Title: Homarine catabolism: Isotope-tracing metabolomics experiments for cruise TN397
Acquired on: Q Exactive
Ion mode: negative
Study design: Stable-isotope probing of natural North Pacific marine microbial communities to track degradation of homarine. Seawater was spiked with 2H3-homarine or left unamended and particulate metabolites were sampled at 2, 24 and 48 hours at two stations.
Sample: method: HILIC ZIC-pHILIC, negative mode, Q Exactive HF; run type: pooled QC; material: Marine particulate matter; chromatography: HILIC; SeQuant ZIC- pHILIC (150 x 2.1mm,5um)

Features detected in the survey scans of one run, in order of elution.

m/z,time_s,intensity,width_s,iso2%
214.0808,19,9.3e4,18,-
96.0444,19,7.0e4,15,-
230.1048,19,6.8e4,17,-
215.0094,19,6.6e4,43,-
132.0386,19,6.2e4,25,-
139.0616,19,6.0e4,14,-
106.0968,19,5.8e4,6,-
164.0570,19,5.8e4,8,-
66.0166,19,5.4e4,7,-
239.1399,21,8.0e4,28,-
97.0032,21,5.5e4,16,-
61.0175,22,4.3e5,4,-
243.0998,22,8.0e4,12,-
170.9962,22,7.2e4,37,-
197.0827,22,6.7e4,14,-
137.0711,22,5.4e4,21,-
63.9913,22,4.9e4,6,-
164.0651,22,4.8e4,12,-
61.0367,23,9.8e4,11,-
178.0616,23,6.9e4,15,-
114.9351,23,6.8e4,18,-
238.1276,23,5.3e4,13,-
136.8907,25,5.6e4,13,-
248.7661,27,5.7e4,13,-
96.0192,28,4.9e4,13,-
121.0397,29,2.3e5,26,-
143.0354,29,1.2e5,5,-
117.0197,29,1.1e5,14,-
196.0625,29,9.7e4,11,-
203.0933,29,9.4e4,48,-
176.0935,29,6.8e4,6,-
218.1046,29,5.6e4,16,-
172.0510,29,4.9e4,23,-
229.0843,30,5.9e4,31,-
193.0728,30,5.8e4,10,-
61.0174,33,5.6e5,7,-
214.0794,33,9.1e4,13,-
116.0342,33,6.6e4,9,-
115.0058,33,5.5e4,32,-
214.0805,34,9.4e4,13,-
201.0889,34,8.5e4,57,-
95.9750,34,8.1e4,87,-
116.9334,34,5.5e4,18,-
176.0936,35,5.6e4,17,-
196.0624,36,8.6e4,10,-
158.0352,36,5.3e4,11,-
187.0981,36,5.3e4,10,-
189.0888,36,5.1e4,9,-
90.9702,36,5.1e4,7,-
103.0290,36,5.0e4,13,-
61.0005,37,5.9e5,23,-
61.0044,37,9.2e4,25,-
178.0614,37,6.8e4,6,-
68.0242,38,7.0e4,5,-
151.0505,39,5.4e4,20,-
137.0540,39,5.4e4,12,-
146.0544,43,7.6e4,42,-
179.0568,43,5.6e4,8,-
108.0444,43,5.0e4,7,-
221.1545,43,5.0e4,18,-
230.1047,43,6.6e4,10,-
238.1276,43,6.3e4,25,-
160.0702,43,6.0e4,12,-
68.0242,45,5.5e4,8,-
473.2827,45,5.3e4,41,-
117.0910,46,9.1e4,63,-
98.9548,47,5.3e4,19,-
61.0359,48,1.3e5,37,-
227.2016,50,4.9e4,6,-
96.0444,51,6.4e4,8,-
170.0466,51,5.5e4,9,-
61.0014,54,2.5e5,6,-
122.0238,55,6.5e4,7,-
61.0007,55,5.7e5,32,-
96.9590,57,6.5e5,8,-
110.0349,57,5.6e5,11,-
98.9657,57,5.2e5,120,-
158.0464,57,1.8e5,8,-
134.0588,57,1.0e5,13,-
115.0026,57,5.9e4,11,-
158.0352,57,5.6e4,17,-
193.0726,59,7.6e4,16,-
151.0504,59,7.2e4,16,-
178.0616,59,6.7e4,12,-
103.0290,59,6.2e4,17,-
154.0613,59,6.2e4,15,-
68.0242,59,5.5e4,7,-
228.0888,60,8.6e4,26,-
243.1000,60,7.0e4,6,-
211.9120,60,5.4e4,16,-
146.0715,61,4.2e5,8,-
172.0622,61,3.9e5,8,-
148.0620,61,2.5e5,7,-
185.0827,61,1.9e5,5,-
190.0728,61,1.8e5,15,-
117.0198,61,1.7e5,10,-
158.0715,61,1.5e5,13,-
173.0461,61,1.5e5,9,-
196.0624,61,1.4e5,10,-
187.0732,61,1.4e5,9,-
